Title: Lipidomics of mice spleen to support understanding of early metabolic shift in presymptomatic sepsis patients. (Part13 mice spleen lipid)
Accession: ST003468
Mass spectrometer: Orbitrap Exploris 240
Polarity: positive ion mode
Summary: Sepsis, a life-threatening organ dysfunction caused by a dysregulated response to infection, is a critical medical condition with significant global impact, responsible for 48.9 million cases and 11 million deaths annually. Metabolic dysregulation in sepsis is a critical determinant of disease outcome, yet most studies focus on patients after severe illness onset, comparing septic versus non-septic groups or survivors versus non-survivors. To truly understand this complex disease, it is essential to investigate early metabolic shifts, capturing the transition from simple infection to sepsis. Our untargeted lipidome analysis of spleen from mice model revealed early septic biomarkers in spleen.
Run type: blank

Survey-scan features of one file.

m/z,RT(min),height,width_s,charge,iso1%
984.237,13.23,3.2e7,9,1,92
1013.268,13.23,6.7e6,3,1,61
1012.267,13.23,5.0e6,5,-,-
1026.282,13.23,4.1e6,4,1,80
848.272,13.24,8.5e7,3,1,81
1058.255,13.24,3.0e6,9,1,90
624.236,13.26,3.9e6,4,1,53
774.253,13.30,5.9e6,4,1,75
536.613,13.33,7.0e6,4,1,40
1100.267,13.39,1.1e7,5,1,101
908.239,13.39,8.4e6,3,1,81
1087.251,13.39,2.9e6,6,1,92
1044.204,13.40,1.8e7,5,1,96
1051.154,13.40,2.4e6,6,1,62
1134.254,13.41,1.2e7,6,1,107
1192.316,13.41,5.1e6,6,1,73
1190.316,13.41,4.5e6,5,-,-
1072.234,13.41,3.7e6,6,1,98
758.222,13.42,4.5e6,3,1,68
1195.222,13.42,4.2e6,34,1,114
1086.250,13.42,3.0e6,6,-,-
744.206,13.43,1.1e7,3,1,69
924.270,13.44,8.2e6,3,1,86
984.237,13.51,6.9e7,4,1,90
1040.299,13.51,2.0e7,4,1,96
786.308,13.51,1.0e7,3,1,79
1012.267,13.51,9.6e6,5,1,102
1026.284,13.51,7.8e6,4,1,100
991.188,13.51,5.7e6,4,1,61
990.183,13.51,5.4e6,4,-,-
1005.167,13.51,4.7e6,4,1,93
989.189,13.51,4.6e6,4,-,-
968.209,13.51,3.3e6,4,1,96
967.212,13.51,3.3e6,4,-,-
862.288,13.54,3.1e6,3,1,75
924.270,13.55,5.1e7,4,1,89
952.301,13.55,5.1e6,4,1,87
817.193,13.55,3.3e6,3,1,74
548.504,13.55,2.8e6,5,1,40
980.333,13.55,2.7e6,4,1,96
1058.255,13.57,2.5e6,5,1,99
966.317,13.58,3.2e8,3,1,93
1022.380,13.58,1.0e7,4,1,101
1012.266,13.58,8.9e6,3,1,77
994.348,13.58,8.5e6,3,1,93
989.244,13.58,5.5e6,3,1,26
1015.264,13.58,4.0e6,3,-,-
1008.361,13.58,3.4e6,3,1,94
982.258,13.59,2.1e7,4,1,93
1038.319,13.59,5.2e6,3,1,96
892.298,13.59,4.3e6,4,1,79
1202.389,13.62,9.0e7,4,1,111
202.078,13.62,2.7e7,4,1,9
1189.367,13.62,1.7e7,4,1,80
1168.257,13.62,1.0e7,3,1,86
1111.288,13.62,4.6e6,3,1,80
299.062,13.62,4.6e6,3,-,-
359.028,13.62,4.0e6,5,1,32
1173.338,13.62,3.3e6,4,-,-
268.978,13.62,3.2e6,3,-,-
1146.327,13.63,1.1e9,3,1,112
1175.358,13.63,2.8e7,4,1,100
1174.356,13.63,2.3e7,4,-,-
1188.366,13.63,1.4e7,4,-,-
1147.158,13.63,8.3e6,3,1,106
1167.256,13.63,7.6e6,3,-,-
1148.191,13.63,6.8e6,3,-,-
1147.495,13.63,6.6e6,4,1,111
203.086,13.63,6.1e6,3,-,-
1147.461,13.63,5.7e6,3,1,93
1147.197,13.63,5.3e6,3,-,-
1187.352,13.63,5.2e6,4,-,-
355.070,13.63,4.6e6,3,1,31
1150.156,13.63,3.2e6,3,-,-
1148.111,13.63,2.9e6,4,-,-
285.010,13.63,2.8e6,3,-,-
1250.282,13.64,4.6e6,7,1,101
1194.221,13.64,4.3e6,6,-,-
980.333,13.65,3.8e6,3,-,-
924.270,13.66,2.2e7,4,1,84
758.222,13.67,4.5e7,4,1,73
1134.254,13.67,1.5e7,5,1,102
1190.312,13.67,1.1e7,4,1,112
814.285,13.67,6.2e6,3,1,78
591.496,13.68,1.2e7,4,1,38
586.541,13.68,4.3e6,4,1,34
551.503,13.68,3.8e6,4,1,38
1160.003,13.68,3.7e6,3,1,87
607.470,13.68,3.0e6,4,1,36
680.480,13.68,2.5e6,58,1,49
684.239,13.69,7.3e6,4,1,67
742.281,13.70,8.7e6,3,1,68
1386.193,13.70,4.1e6,6,1,125
1442.256,13.70,2.7e6,4,1,131
922.291,13.75,6.6e7,3,1,87
1352.206,13.76,6.0e6,3,1,120
1296.144,13.76,5.3e6,3,1,121
925.272,13.78,4.1e7,3,1,89
980.333,13.78,5.3e6,4,1,97
952.301,13.78,4.5e6,4,-,-
